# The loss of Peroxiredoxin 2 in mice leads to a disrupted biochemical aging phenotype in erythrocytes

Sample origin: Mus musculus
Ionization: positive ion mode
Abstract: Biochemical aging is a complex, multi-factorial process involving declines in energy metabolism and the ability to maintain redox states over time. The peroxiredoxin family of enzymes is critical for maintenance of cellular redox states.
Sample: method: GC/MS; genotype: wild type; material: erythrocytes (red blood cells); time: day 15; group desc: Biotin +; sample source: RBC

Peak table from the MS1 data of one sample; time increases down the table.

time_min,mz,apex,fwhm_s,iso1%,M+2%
10.69,206.8,2.4e5,2,-,-
10.69,209.1,8.1e4,7,-,-
10.69,76.2,7.4e4,2,-,-
10.71,154.2,2.2e5,2,-,-
10.71,254.3,9.6e4,1,25,-
10.72,209.3,9.2e4,1,-,-
10.73,155.4,1.6e5,2,-,-
10.73,129.1,1.5e5,2,-,-
10.73,214.2,1.4e5,1,-,-
10.73,172.3,1.3e5,1,-,-
10.73,148.0,1.1e5,2,-,-
10.73,130.1,1.0e5,2,-,-
10.73,77.1,1.0e5,3,-,-
10.73,55.2,9.2e4,1,-,-
10.73,201.3,7.0e4,1,-,-
10.73,99.4,6.9e4,2,-,-
10.73,96.1,6.9e4,5,-,-
10.73,149.2,6.5e4,1,-,-
10.73,169.2,6.2e4,1,-,-
10.73,200.1,2.3e5,1,-,-
10.73,86.2,2.3e5,1,-,-
10.73,173.1,2.1e5,1,-,-
10.73,59.1,1.8e5,1,-,-
10.73,228.2,1.8e5,1,-,-
10.73,100.1,1.8e5,2,-,-
10.73,146.1,1.7e5,2,-,-
10.73,231.1,1.5e5,1,-,-
10.73,115.0,1.5e5,1,-,-
10.73,133.1,1.3e5,1,-,-
10.73,155.1,1.3e5,1,-,-
10.73,148.5,1.3e5,2,-,-
10.73,218.2,1.2e5,2,-,-
10.73,102.1,1.2e5,1,-,-
10.73,229.3,1.2e5,1,-,-
10.73,71.3,1.1e5,1,-,-
10.73,191.1,1.1e5,1,-,-
10.73,114.2,1.1e5,1,-,-
10.73,132.2,1.0e5,1,-,-
10.73,281.0,9.3e4,2,-,-
10.73,57.0,9.0e4,3,-,-
10.73,142.1,8.5e4,1,-,-
10.73,70.1,7.7e4,1,-,-
10.73,88.1,7.4e4,2,-,-
10.73,69.1,6.9e4,5,-,-
10.73,202.3,6.5e4,1,-,-
10.73,131.1,9.5e4,2,-,-
10.73,95.2,8.4e4,2,-,-
10.73,103.0,6.8e4,2,-,-
10.73,217.3,6.2e4,1,-,-
10.74,205.2,6.4e4,1,-,-
10.75,669.3,7.1e4,1,-,-
10.76,76.9,1.4e5,2,-,-
10.76,148.2,7.7e4,2,-,-
10.77,281.2,1.1e5,2,-,-
10.77,221.1,7.5e4,1,-,-
10.79,209.1,8.0e4,1,-,-
10.79,243.2,6.7e4,1,-,-
10.80,72.1,6.7e4,2,-,-
10.80,96.1,8.5e4,3,-,-
10.81,193.3,6.1e4,3,-,-
10.81,146.5,1.2e5,2,-,-
10.81,191.5,8.4e4,1,-,-
10.82,218.2,6.1e4,1,-,-
10.85,76.8,9.5e4,3,-,-
10.87,191.1,8.4e4,3,-,-
10.87,281.1,1.2e5,2,-,-
10.88,117.1,6.9e4,2,-,-
10.88,299.1,1.2e5,2,-,-
10.88,282.3,7.4e4,2,-,-
10.89,74.1,6.9e4,5,-,-
10.91,206.4,1.2e5,5,-,-
10.91,74.5,7.6e4,2,-,-
10.91,209.1,9.3e4,3,-,-
10.92,133.0,8.2e4,3,-,-
10.93,96.0,7.6e4,3,-,-
10.93,148.2,6.3e4,2,-,-
10.94,146.2,9.2e4,2,-,-
10.94,299.1,1.1e5,2,-,-
10.94,193.1,6.8e4,1,-,-
10.95,72.6,1.5e5,2,-,-
10.96,149.1,1.7e5,2,14,6
10.96,77.1,1.1e5,3,-,-
10.96,148.0,7.7e4,1,-,-
10.97,191.1,7.4e4,8,-,-
10.97,205.0,7.3e4,2,-,-
10.99,205.5,6.1e4,6,-,-
10.99,146.4,9.1e4,1,-,-
10.99,148.1,7.5e4,1,-,-
11.02,148.3,8.3e4,1,-,-
11.03,146.3,6.8e4,4,-,-
11.05,281.1,9.8e4,1,-,-
11.05,206.4,8.9e4,3,-,-
11.05,193.1,6.7e4,1,-,-
11.06,95.5,6.7e4,2,-,-
11.08,74.3,7.3e4,2,-,-
11.09,72.6,2.0e5,3,-,-
11.09,281.2,9.4e4,1,30,-
11.11,148.2,6.7e4,4,-,-
11.11,193.1,6.3e4,3,-,-
11.13,72.2,7.5e4,2,-,-
11.15,96.0,8.6e4,3,-,-
11.17,146.1,6.6e4,2,-,-
11.17,148.2,9.6e4,2,-,-
11.18,209.1,8.9e4,3,-,-
11.19,206.3,1.2e5,5,-,-
11.23,221.2,8.0e4,2,-,-
11.24,96.0,1.0e5,3,-,-
11.24,193.0,6.7e4,2,-,-
11.26,71.9,6.8e4,2,-,-
11.26,148.1,6.5e4,3,-,-
11.29,72.3,7.7e4,2,-,-
11.31,281.2,1.1e5,1,-,-
11.31,117.1,6.8e4,2,-,-
11.32,145.9,6.3e4,2,-,-
11.33,205.5,6.1e4,3,-,-
11.35,131.3,2.7e5,1,-,-
11.35,312.5,1.5e5,1,-,-
11.35,83.1,1.1e5,1,-,-
11.35,209.2,1.1e5,1,-,-
11.35,97.1,1.0e5,1,-,-
11.35,269.4,8.3e4,2,-,-
11.35,357.1,8.0e4,1,-,-
11.35,57.2,2.2e5,1,-,-
11.35,69.2,2.2e5,1,-,-
11.35,299.1,2.1e5,1,-,-
11.35,133.1,2.0e5,1,15,21
11.35,144.3,1.8e5,1,-,-
11.35,115.3,1.2e5,1,-,-
11.35,56.0,1.2e5,1,-,-
11.35,201.3,1.2e5,1,-,-
11.35,285.2,1.2e5,1,17,-
11.35,146.2,1.1e5,1,-,-
11.35,148.1,1.0e5,3,-,-
11.35,70.2,1.0e5,1,-,-
11.35,95.0,1.0e5,1,-,-
11.35,68.7,1.0e5,2,-,-
11.35,211.1,9.1e4,1,-,-
11.35,81.1,8.5e4,2,-,-
11.35,59.2,8.0e4,2,-,-
11.35,269.0,7.9e4,1,-,-
11.35,311.5,7.3e4,1,-,-
11.35,58.2,6.2e4,2,-,-
11.36,128.4,1.2e5,2,-,-
11.36,71.1,1.2e5,1,-,-
11.36,98.0,6.9e4,2,-,-
11.37,96.1,8.6e4,3,-,-
11.38,96.4,7.5e4,2,-,-
11.38,191.1,8.5e4,2,-,-
11.38,206.2,8.0e4,4,-,-
11.40,72.1,8.8e4,2,-,-
11.41,209.3,7.4e4,1,-,-
11.41,221.4,7.2e4,2,-,-
11.42,209.0,1.2e5,3,-,-
11.42,282.1,6.8e4,3,-,-
11.43,314.2,6.4e4,1,30,-
11.44,133.2,8.7e4,2,-,-
11.47,77.0,7.0e4,4,-,-
11.48,206.7,2.6e5,1,-,-
11.48,93.1,7.7e4,3,-,-
11.48,133.2,7.1e4,2,-,-
11.49,146.6,1.3e5,3,-,-
11.50,206.4,8.7e4,2,-,-
11.50,76.0,6.7e4,2,-,-
11.51,72.4,1.0e5,2,-,-
11.52,280.9,1.4e5,2,-,-
11.52,211.0,7.8e4,2,-,-
11.53,190.9,9.9e4,2,-,-
11.54,217.2,2.6e5,1,25,14
11.54,191.2,1.6e5,2,-,-
11.54,318.2,1.5e5,1,-,-
11.54,204.1,7.0e4,2,-,-
11.54,76.8,7.1e4,4,-,-
11.55,73.9,9.7e4,2,-,-
11.56,149.2,7.9e4,1,-,-
11.57,148.3,8.3e4,2,-,-
11.57,72.2,7.2e4,2,-,-
11.58,77.1,9.5e4,3,-,-
11.58,209.1,9.3e4,11,-,-
11.60,190.7,6.2e4,2,-,-
11.61,70.2,1.3e5,1,-,-
11.61,117.0,1.2e5,1,-,-
11.61,89.1,1.0e5,2,-,-
11.61,84.3,7.1e4,1,-,-
11.61,96.1,6.6e4,6,-,-
11.61,66.1,6.4e4,1,-,-
11.62,104.1,3.0e5,1,-,-
11.62,90.0,2.6e5,1,-,-
11.62,119.1,2.2e5,1,-,-
11.62,78.1,2.0e5,1,-,-
11.62,77.0,2.0e5,1,-,-
11.62,79.1,1.4e5,1,-,-
11.62,74.2,1.2e5,3,-,-
11.62,68.7,9.7e4,2,-,-
11.62,85.3,9.5e4,1,-,-
11.62,118.1,9.5e4,1,-,-
11.62,81.2,8.3e4,1,-,-
11.62,120.1,6.9e4,1,-,-
11.62,83.2,6.8e4,1,-,-
11.62,205.3,6.7e4,1,-,-
11.62,69.1,2.1e5,1,-,-
11.62,56.2,1.5e5,1,-,-
11.62,54.7,1.4e5,2,-,-
11.62,134.1,1.2e5,2,13,-
11.62,116.2,1.0e5,1,-,-
11.62,146.4,1.0e5,2,-,-
11.62,103.2,9.1e4,2,-,-
11.62,65.4,8.3e4,1,-,-
11.62,72.2,7.7e4,2,-,-
11.62,67.1,7.5e4,1,-,-
11.62,315.2,7.5e4,1,-,-
11.62,142.1,6.9e4,1,-,-
11.62,51.1,6.6e4,1,-,-
11.62,82.2,6.2e4,2,-,-
11.62,217.1,1.0e5,1,-,-
11.63,148.3,8.5e4,2,-,-
11.63,148.0,6.8e4,4,-,-
11.64,115.1,7.1e4,2,-,-
11.69,296.5,6.1e4,1,-,-
11.70,206.4,1.3e5,3,-,-
11.70,205.5,6.0e4,2,-,-
11.72,72.6,1.5e5,2,-,-
11.72,146.3,1.1e5,1,-,-
11.73,148.1,9.9e4,4,-,-
11.75,74.1,9.8e4,4,-,-
11.76,149.0,6.2e4,2,-,-
11.76,205.9,6.2e4,1,-,-
11.77,314.2,9.1e4,1,34,-
11.77,298.4,8.6e4,1,-,-
11.78,209.0,7.0e4,1,-,-
11.79,96.1,8.8e4,1,-,-
11.79,84.9,6.5e4,2,-,-
11.80,205.7,6.8e4,2,-,-
11.81,298.8,1.7e5,2,-,-
11.82,327.3,1.1e5,1,33,24
11.82,95.0,6.8e4,2,-,-
11.82,146.6,1.5e5,1,-,-
11.82,95.8,8.2e4,2,-,-
11.83,297.3,6.7e4,2,-,-
11.85,301.0,8.8e4,1,-,-
11.85,93.1,7.4e4,1,-,-
11.86,206.3,9.2e4,3,-,-
11.87,96.2,6.5e4,2,-,-
11.88,205.4,7.4e4,2,-,-
11.88,72.6,2.1e5,1,-,-
11.89,135.1,6.8e4,3,-,-
11.90,282.1,6.5e4,2,-,-
11.92,193.1,8.6e4,1,-,-
11.92,217.2,2.4e5,1,25,16
11.92,611.2,2.3e5,1,-,-
11.92,209.1,1.8e5,1,-,-
11.92,269.1,1.7e5,1,-,-
11.92,208.1,1.7e5,4,-,-
11.92,243.0,1.6e5,1,-,-
11.92,370.1,1.6e5,1,-,-
11.92,385.2,1.4e5,1,-,-
11.92,386.2,1.2e5,1,-,-
11.92,195.0,1.2e5,1,-,-
11.92,268.1,1.1e5,1,-,-
11.92,295.3,9.6e4,1,-,-
11.92,131.1,8.9e4,1,-,-
11.92,294.8,8.6e4,1,-,-
11.92,371.2,7.8e4,1,-,-
11.92,137.1,6.9e4,1,-,-
11.92,192.0,6.7e4,1,-,-
11.92,205.4,6.7e4,3,-,-
11.92,151.0,6.2e4,1,-,-
11.92,296.0,3.0e5,1,-,-
11.92,314.1,2.6e5,2,-,-
11.92,253.1,2.5e5,1,29,21
11.92,72.1,2.4e5,2,-,-
11.92,77.0,1.9e5,2,-,-
11.92,283.2,1.7e5,1,-,-
11.92,341.3,1.7e5,1,35,29
11.92,210.1,1.5e5,1,-,-
11.92,285.1,1.4e5,1,-,-
11.92,267.1,1.2e5,1,-,-
11.92,135.1,1.2e5,1,-,-
11.92,313.3,1.1e5,1,-,-
11.92,368.4,1.1e5,1,-,-
11.92,129.2,1.0e5,1,-,-
11.92,192.7,1.0e5,1,-,-
11.92,55.1,9.2e4,1,-,-
11.92,76.0,8.4e4,1,-,-
11.92,237.1,8.4e4,1,-,-
11.92,384.0,7.8e4,1,-,-
11.92,284.1,7.4e4,2,-,-
11.92,451.1,7.1e4,1,-,-
11.92,59.2,6.7e4,1,-,-
11.92,136.3,6.4e4,1,-,-
11.92,204.1,6.3e4,1,-,-
11.92,117.2,6.2e4,2,-,-
11.92,145.2,6.2e4,1,-,-
11.92,287.1,6.1e4,1,-,-
11.92,390.4,6.1e4,1,-,-
11.93,146.6,2.7e5,2,-,-
11.93,191.1,1.1e5,2,-,-
11.95,69.0,6.2e4,3,-,-
11.95,55.3,6.2e4,1,-,-
11.95,57.1,7.4e4,1,-,-
12.00,281.1,1.4e5,2,-,-
12.00,317.3,1.0e5,1,-,-
12.00,341.1,6.9e4,2,-,-
12.00,71.7,6.8e4,2,-,-
12.00,271.3,6.2e4,2,-,-
12.01,315.2,2.5e5,1,32,-
12.01,342.2,2.4e5,2,-,-
12.01,133.1,1.6e5,1,17,-
12.01,193.1,1.1e5,2,20,-
12.01,243.2,1.0e5,2,25,28
12.01,255.1,6.7e4,1,-,-
12.01,225.1,6.6e4,1,-,-
12.01,205.1,6.3e4,2,-,-
12.01,314.3,6.3e4,3,-,-
12.01,211.1,2.8e5,1,-,-
12.01,227.1,2.7e5,1,27,11
12.01,343.2,1.4e5,1,35,-
12.01,217.2,1.4e5,1,19,25
12.01,191.1,1.3e5,1,-,-
12.01,129.2,1.1e5,2,-,-
12.01,204.2,9.8e4,1,-,-
12.01,342.4,9.0e4,1,-,-
12.01,242.3,8.3e4,1,-,-
12.01,212.0,7.7e4,1,-,-
12.01,305.2,7.4e4,1,-,-
12.01,369.1,6.2e4,1,33,-
12.02,210.3,8.8e4,1,-,-
12.02,132.7,8.5e4,2,-,-
12.02,298.2,7.1e4,2,-,-
12.02,156.1,6.5e4,1,-,-
12.03,135.0,8.3e4,2,-,-
12.04,337.3,1.6e5,1,-,-
12.04,68.1,1.3e5,2,-,-
12.04,95.2,1.1e5,2,-,-
12.04,149.0,8.3e4,3,-,-
12.04,298.4,7.3e4,3,-,-
12.04,67.1,1.9e5,1,-,-
12.04,81.0,1.5e5,2,-,-
12.04,94.3,1.1e5,1,-,-
12.04,91.1,1.0e5,1,-,-
12.04,66.2,1.0e5,1,-,-
12.04,79.1,1.0e5,2,-,-
12.04,110.2,6.6e4,1,-,-
12.04,80.0,6.5e4,3,-,-
12.04,78.8,8.6e4,2,-,-
12.05,93.1,1.0e5,5,-,-
12.05,109.3,7.0e4,3,-,-
12.05,146.1,6.4e4,2,-,-
12.06,145.1,2.3e5,1,-,-
12.06,69.1,1.9e5,1,-,-
12.06,96.1,1.9e5,2,-,-
12.06,129.3,1.7e5,3,-,-
12.06,76.1,1.2e5,1,-,-
12.06,132.2,1.2e5,2,-,-
12.06,57.1,9.6e4,1,-,-
12.06,84.0,9.5e4,2,-,-
12.06,116.3,9.3e4,1,-,-
12.06,264.3,7.1e4,1,-,-
12.06,171.2,6.6e4,2,-,-
12.06,70.0,6.2e4,2,-,-
12.06,338.7,6.0e4,2,-,-
12.06,74.1,1.9e5,2,-,-
12.06,94.9,1.5e5,2,-,-
12.06,83.1,1.4e5,1,-,-
12.06,82.1,1.1e5,3,-,-
12.06,84.3,1.1e5,1,-,-
12.06,340.3,1.0e5,2,-,-
12.06,109.1,9.7e4,3,-,-
12.06,54.2,9.2e4,1,-,-
12.06,96.8,9.1e4,2,-,-
12.06,56.2,8.8e4,1,-,-
12.06,71.1,7.5e4,2,-,-
12.06,137.2,7.1e4,1,-,-
12.06,124.2,6.9e4,2,-,-
12.06,98.1,6.3e4,2,-,-
12.06,111.0,6.1e4,2,-,-
12.07,206.6,1.5e5,1,-,-
12.07,339.1,1.3e5,2,-,-
12.07,78.1,6.9e4,3,-,-
12.07,217.2,6.6e4,2,25,-
12.07,283.2,6.2e4,2,-,-
12.07,221.3,7.8e4,2,-,-
12.09,146.6,8.8e4,5,-,-
12.11,148.2,8.2e4,1,-,-
12.11,206.5,1.4e5,1,-,-
12.12,301.2,6.0e4,2,-,-
12.12,206.0,6.8e4,3,-,-
12.14,95.5,9.3e4,3,-,-
12.15,69.1,2.4e5,1,-,-
12.15,146.1,1.4e5,1,-,-
12.15,115.9,1.4e5,2,-,-
12.15,340.6,1.3e5,2,-,-
12.15,201.2,1.2e5,1,-,-
12.15,185.2,1.1e5,1,-,-
12.15,70.2,1.1e5,1,-,-
12.15,133.2,1.0e5,3,-,-
12.15,81.0,9.9e4,1,-,-
12.15,313.3,8.4e4,1,-,-
12.15,92.8,8.3e4,1,-,-
12.15,134.2,7.3e4,2,-,-
12.15,312.3,7.3e4,1,-,-
